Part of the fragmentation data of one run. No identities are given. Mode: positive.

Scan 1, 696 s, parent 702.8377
200.9511:15 216.9202:17 225.0555:14 226.9527:100 284.9623:10 301.2094:8 361.0356:8 362.9296:30 430.8937:9 430.9166:60 447.0351:8 498.8963:22 498.9232:8 566.8971:12

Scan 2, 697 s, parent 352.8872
208.8829:100 216.0753:28 216.9164:41 219.8676:29 227.9624:33 235.2142:30 251.1147:33 273.0038:30 273.9925:44 276.8721:29 296.8906:33 319.2112:32 321.3163:32 324.9584:36

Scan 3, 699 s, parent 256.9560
200.2036:86 204.9248:79 207.0802:61 212.1621:100 217.1613:89 218.8972:96 220.2105:57 232.0134:68 239.2843:57 240.1655:75 245.2427:46 250.7389:54 253.9390:54

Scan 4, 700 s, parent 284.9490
214.1199:68 214.9225:49 222.9655:43 223.0569:47 223.1107:100 224.1167:51 226.9466:60 239.1417:55 239.2412:51 243.1687:40 243.7563:58 249.1223:53 254.1268:66 281.9153:64

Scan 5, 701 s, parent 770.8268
198.9572:9 216.9232:11 226.9522:100 329.2414:7 357.0166:6 362.9246:8 383.0008:6 430.9126:13 488.8794:6 498.9075:9 553.8806:6 564.8777:6 566.9050:8 692.9202:6

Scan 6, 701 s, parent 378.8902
195.1250:100 195.1406:50 208.8927:46 211.0065:31 222.8631:67 226.8942:66 226.9167:30 227.9047:35 250.0839:42 260.9141:29 291.8794:29 322.9459:64 337.9756:67 346.1523:31

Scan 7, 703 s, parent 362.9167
203.0577:10 225.0550:19 226.0576:14 226.9531:100 227.0550:10 242.8704:9 269.9948:9 294.9420:9 304.9712:9 309.0212:11 309.2473:12 310.8781:9 345.1164:9 361.3384:20

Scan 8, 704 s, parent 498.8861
225.0523:26 226.9529:100 226.9708:19 226.9946:6 226.9982:4 228.9588:7 283.1800:8 284.1828:5 293.0367:7 294.9339:5 294.9384:6 327.1828:5 361.0324:13 362.9353:8

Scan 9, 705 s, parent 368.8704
220.9312:23 232.9098:100 232.9354:52 245.1156:65 245.1468:22 255.1357:21 277.2263:22 285.0222:27 298.9489:21 301.2092:46 324.3241:22 342.0321:23 367.1086:46 367.1614:23

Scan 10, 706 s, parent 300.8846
199.9157:45 226.0827:22 230.9770:22 231.0212:23 241.9837:23 242.9801:30 245.1120:100 245.1217:69 263.8524:23 265.2542:24 283.1891:23 285.2950:27 299.1660:24 299.2957:30

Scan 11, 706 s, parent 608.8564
198.9554:17 200.9515:29 200.9673:27 225.0576:19 226.9534:100 268.9022:13 309.2828:18 311.0367:21 336.9245:34 402.9071:14 404.9145:19 404.9274:25 472.8521:15 472.9123:23

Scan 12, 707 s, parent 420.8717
198.9547:28 198.9818:19 200.9553:28 216.9209:100 216.9470:20 225.0894:19 226.9543:52 226.9828:27 254.9705:24 281.9693:18 301.9286:19 322.9601:17 327.0314:18 355.0124:27

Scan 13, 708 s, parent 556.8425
216.9209:24 225.0536:22 226.9505:100 256.9720:12 288.9186:16 309.9097:12 352.9071:19 361.0475:15 362.9216:21 371.2279:36 374.9222:12 395.0122:21 420.8852:15 489.7986:13

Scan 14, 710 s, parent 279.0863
195.1481:9 201.0484:100 202.0566:14 203.0686:18 205.0191:10 213.0125:11 219.0594:70 220.0584:10 220.9767:11 221.0109:10 221.0805:16 250.9135:11 254.0512:11 263.1319:9

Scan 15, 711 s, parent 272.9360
199.9590:19 205.0432:17 207.1397:18 218.0194:18 225.0550:100 225.0940:30 226.9098:18 235.2142:22 240.2319:20 254.2050:20 255.1846:20 256.2764:25 257.2821:16 271.2136:16

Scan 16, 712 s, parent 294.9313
203.0730:10 203.1100:11 206.1165:11 215.1111:9 222.0818:11 225.0520:89 226.0574:15 226.9493:100 226.9658:24 227.0574:10 249.1102:10 277.2161:20 277.2391:11 278.1778:14

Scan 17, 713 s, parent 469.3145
200.9516:19 216.9236:26 226.9523:74 245.1181:34 262.9223:23 281.9077:15 283.1788:100 284.1791:28 294.9211:30 353.0300:15 426.7995:20 444.8074:17 451.3610:23 451.4454:15

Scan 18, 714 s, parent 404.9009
195.1353:24 200.9514:96 208.8949:26 208.9851:37 225.0516:36 226.9582:34 270.1004:22 292.8950:22 304.3380:22 320.8872:22 335.0274:22 339.0343:100 362.0201:23 397.7294:22

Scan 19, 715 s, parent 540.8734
200.9511:33 224.9414:11 225.0573:17 226.9534:88 226.9686:15 226.9870:16 268.9402:15 288.9248:15 294.9263:18 327.2058:15 327.2240:15 336.9303:100 404.9565:11 485.8109:14

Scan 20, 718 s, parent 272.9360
199.0984:21 201.0037:14 203.0730:13 203.1799:16 204.9621:14 211.0599:17 211.1221:14 211.1488:18 225.0541:100 240.1442:17 255.1259:14 256.2651:28 271.0875:19 271.3270:18

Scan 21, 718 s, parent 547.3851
216.9229:15 225.0536:13 226.9536:25 305.1391:100 305.1684:19 306.1390:18 323.1495:15 324.1472:6 336.8125:11 381.0211:6 408.9207:6 419.3604:8 433.9739:7 435.0578:6

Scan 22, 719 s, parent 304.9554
201.1600:18 212.1354:21 226.9397:26 227.1612:22 228.1451:19 234.1284:26 242.9706:26 244.1795:22 245.1186:100 255.1749:19 263.1319:28 285.0159:28 287.0275:31 303.1668:20

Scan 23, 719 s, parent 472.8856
200.9522:100 201.9467:17 226.8923:28 226.9504:84 268.9017:38 311.0509:19 336.9186:32 336.9315:22 358.8736:17 358.9172:22 361.0343:19 367.8276:22 379.0425:25 471.3621:18

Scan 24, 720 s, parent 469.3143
197.0216:20 215.1021:12 225.0495:26 226.9517:31 237.2329:14 245.1175:51 268.9092:17 283.1790:100 283.2123:14 295.9171:15 342.9868:12 354.9078:21 413.2718:26 469.3090:22

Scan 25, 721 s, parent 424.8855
195.1225:5 218.9205:6 220.9362:31 226.9498:14 238.9416:6 239.1517:26 240.1537:7 245.1189:100 245.1430:8 246.1236:18 288.9261:50 331.9273:5 355.0090:10 423.3020:7

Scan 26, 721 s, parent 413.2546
195.1272:26 206.1033:24 210.9701:41 226.9555:100 227.9455:30 278.8987:40 288.9187:35 301.1515:25 302.9583:23 318.9105:25 332.2454:25 345.0737:38 387.9913:37 395.3703:32

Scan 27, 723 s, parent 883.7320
198.9555:11 200.9582:9 226.9506:100 226.9790:9 249.2202:9 256.9508:9 263.2258:9 329.2481:16 585.4844:40 586.4888:34 599.5057:22 600.4996:27 601.5107:9 883.7410:15

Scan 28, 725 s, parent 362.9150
195.1246:8 217.1861:12 224.9173:11 225.0567:58 226.8959:14 226.9506:100 226.9670:30 227.1312:12 227.9532:10 228.0411:10 251.2021:9 264.9402:9 301.2189:15 318.9214:10

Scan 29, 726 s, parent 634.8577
225.0548:16 226.9526:100 227.1579:6 294.9167:7 294.9395:18 361.0321:11 362.9314:32 397.8640:9 430.9166:41 431.9172:11 490.9478:6 497.0067:7 518.8604:6 570.9669:7

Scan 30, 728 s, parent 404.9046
195.1223:27 196.0576:17 200.9520:100 203.1035:18 213.1757:19 218.9018:15 222.9267:16 226.9516:27 250.1817:17 258.9250:17 332.8595:16 334.9238:16 334.9490:18 345.1079:16

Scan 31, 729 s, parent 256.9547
197.0968:59 198.9516:62 205.1813:77 209.1184:62 211.0866:56 217.0936:67 223.0592:51 226.0390:62 227.7545:56 240.0991:74 242.1195:100 243.1091:62 255.1700:67 255.2311:49

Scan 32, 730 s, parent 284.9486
198.9710:67 205.0871:62 212.9433:55 216.9245:62 221.1907:71 225.0619:67 240.9966:83 245.1205:57 250.1938:57 250.8723:55 251.1807:100 252.2270:83 262.9829:55 283.2638:64

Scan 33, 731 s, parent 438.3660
198.9602:7 212.0199:8 232.9076:17 235.0945:7 236.9789:18 239.1487:100 305.1346:19 319.2167:9 325.0046:8 358.8582:8 369.2070:8 412.9740:9 421.3893:9 430.9328:8

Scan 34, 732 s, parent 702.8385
225.0515:19 226.9534:100 226.9799:11 242.9336:11 256.9672:8 294.9248:7 305.9198:7 361.0322:18 362.9329:36 362.9718:10 430.9179:59 498.9066:23 578.1036:7 582.8754:7

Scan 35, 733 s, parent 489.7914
216.9248:65 220.9382:32 226.9514:100 226.9880:35 284.9955:38 288.9082:28 288.9249:95 294.9388:50 330.0558:29 355.0106:27 356.9121:28 449.0477:31 463.9985:32 472.7968:47

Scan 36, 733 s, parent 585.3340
200.9526:13 226.9535:100 226.9665:22 227.9600:14 242.9232:14 272.9432:15 288.9250:17 293.0432:13 311.0320:13 353.0275:19 372.2328:13 382.9220:21 387.9901:12 493.8243:13

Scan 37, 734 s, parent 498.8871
225.0534:23 226.9532:100 226.9800:11 227.9541:9 251.8699:5 283.1728:9 293.0397:7 294.9381:9 308.9352:5 318.8517:4 331.9320:5 361.0240:18 362.9294:10 430.8428:6

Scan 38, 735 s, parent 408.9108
195.1248:100 220.9415:35 226.9513:64 226.9628:23 231.0957:22 239.1465:33 244.9065:34 244.9552:31 270.9712:49 271.0145:23 272.9457:64 341.1805:22 406.3196:25 407.2453:27

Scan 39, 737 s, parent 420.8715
203.0708:16 213.1645:25 216.9266:80 220.9418:19 224.9563:15 225.0547:48 225.0653:37 226.9529:100 228.9783:17 254.9817:17 257.0711:15 322.9653:17 323.9466:28 327.0204:17

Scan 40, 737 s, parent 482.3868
199.1469:14 225.0517:19 226.9522:63 232.9059:16 255.2556:12 283.1769:100 284.1804:14 346.8757:12 346.8856:14 367.0582:10 367.0632:19 367.0689:13 369.0588:12 387.9921:20

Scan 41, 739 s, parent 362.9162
216.8704:12 225.0540:100 226.0873:14 226.9503:55 226.9712:20 228.0087:9 244.0838:10 263.0301:10 265.9578:17 281.1269:11 293.0453:14 295.2076:10 345.1705:11 360.3283:13

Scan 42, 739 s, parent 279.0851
201.0455:59 202.0513:46 202.1208:11 203.0076:11 203.0685:24 210.0825:11 215.1673:11 218.0307:11 219.0570:100 232.9611:10 236.0424:18 236.1731:12 237.9667:11 250.1745:10

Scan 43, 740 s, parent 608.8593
200.9520:36 225.0561:29 226.9508:100 281.9105:15 290.9817:14 336.9167:29 336.9303:43 362.9250:15 404.9022:22 404.9242:26 430.9235:14 442.8719:16 472.9046:26 540.9249:14

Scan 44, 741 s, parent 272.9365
197.8282:27 200.0153:24 214.9428:30 221.8332:11 225.0542:100 226.0528:21 231.7501:11 235.9661:19 236.0366:31 237.1150:13 241.0893:28 254.1110:48 255.2336:18 271.2892:28

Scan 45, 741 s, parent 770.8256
216.9194:6 225.0540:6 226.9502:100 226.9715:17 256.9627:12 293.0453:15 362.9322:20 420.8773:8 430.9229:13 498.8606:7 498.9037:21 523.4791:9 554.8453:6 638.7754:7

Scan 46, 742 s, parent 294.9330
195.0819:19 199.1459:17 203.0732:70 225.0480:100 225.0552:92 226.0560:25 226.9524:79 226.9699:42 227.0574:17 227.9625:19 237.1292:15 260.2544:18 279.1336:19 293.1084:24

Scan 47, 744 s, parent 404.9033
195.1246:21 200.9534:100 216.9217:31 222.1799:17 224.9150:26 225.1584:21 243.1912:21 268.1166:17 280.8893:32 311.0293:34 311.0413:25 339.0237:23 378.0588:18 379.0210:36

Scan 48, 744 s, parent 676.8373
198.9542:21 200.9485:47 225.0507:33 226.9528:100 336.9278:21 361.0193:28 404.9205:35 423.9651:17 436.8834:22 472.8926:20 495.2646:41 526.8444:17 540.9109:26 561.8888:18

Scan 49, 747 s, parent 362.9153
205.0345:10 225.0537:73 225.9124:10 226.0551:10 226.9501:100 227.0447:10 236.8841:10 242.1672:11 242.9158:10 256.8748:11 302.9956:16 322.9527:11 328.2368:10 335.9135:10

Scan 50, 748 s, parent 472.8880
200.9524:100 225.0518:39 225.0629:15 226.9509:25 226.9592:26 226.9824:13 268.9097:17 270.9756:20 278.9034:13 280.8267:12 294.9156:26 311.0352:17 336.8934:12 471.3411:12

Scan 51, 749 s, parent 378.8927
195.1207:100 208.8836:38 213.9206:18 218.8644:38 222.8695:17 226.9086:36 226.9524:20 233.1551:17 242.9260:40 252.8729:31 277.9150:29 283.0423:18 305.2815:17 337.9767:25

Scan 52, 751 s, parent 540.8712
200.9527:56 216.9228:14 225.0501:28 225.0603:15 226.9573:46 243.2304:20 288.9224:35 294.9226:29 311.0402:16 327.2057:56 336.9310:100 338.9280:16 402.9026:14 404.9328:21

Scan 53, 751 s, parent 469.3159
195.1264:32 200.9581:100 205.9100:26 226.9544:75 245.1192:34 256.9827:32 262.9249:38 283.1779:65 283.2124:46 288.9269:63 300.9038:36 303.9256:30 332.9433:27 469.3152:84

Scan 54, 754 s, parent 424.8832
195.1222:10 201.9555:5 203.0774:6 220.9326:25 226.9456:9 239.1460:24 245.1193:100 245.1462:15 246.1245:13 247.1200:6 288.9207:25 288.9423:11 331.9181:5 356.8543:4

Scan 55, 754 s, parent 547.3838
200.9515:8 211.0203:8 226.9503:34 244.9653:7 305.1411:100 306.1401:38 307.0081:7 318.7905:13 323.1558:15 346.9236:6 365.1949:7 414.9303:7 471.7969:6 522.0590:8

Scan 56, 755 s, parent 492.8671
200.9536:17 219.0876:11 225.0540:34 226.9483:40 288.1204:11 288.9223:100 296.9499:13 310.9876:16 311.0342:16 322.9562:12 329.9279:13 331.9261:12 356.9121:18 465.9984:20

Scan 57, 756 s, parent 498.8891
225.0526:14 226.0567:5 226.9527:100 226.9798:7 229.2156:3 247.0320:3 283.1757:12 294.9395:3 330.8448:3 361.0321:4 361.0469:3 362.9249:7 362.9633:3 363.0836:4

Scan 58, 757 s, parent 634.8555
216.9233:12 225.0519:28 226.9508:100 226.9755:12 268.9124:12 292.9187:13 293.0402:10 361.0317:26 362.9061:13 362.9295:85 383.8871:12 430.9112:84 430.9174:72 498.9013:14

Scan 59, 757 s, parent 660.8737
200.9538:42 226.9490:100 242.9223:19 242.9331:19 275.8909:32 281.9141:19 342.9856:18 361.0480:24 362.9265:52 387.0318:15 425.0068:19 425.0478:20 592.9044:36 614.7394:16

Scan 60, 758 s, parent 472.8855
197.1355:16 200.9520:100 200.9704:35 222.8643:23 225.0546:38 226.9520:74 250.8963:21 265.0374:24 288.9244:20 294.9229:53 336.9268:29 344.8975:19 470.3268:58 471.3544:26
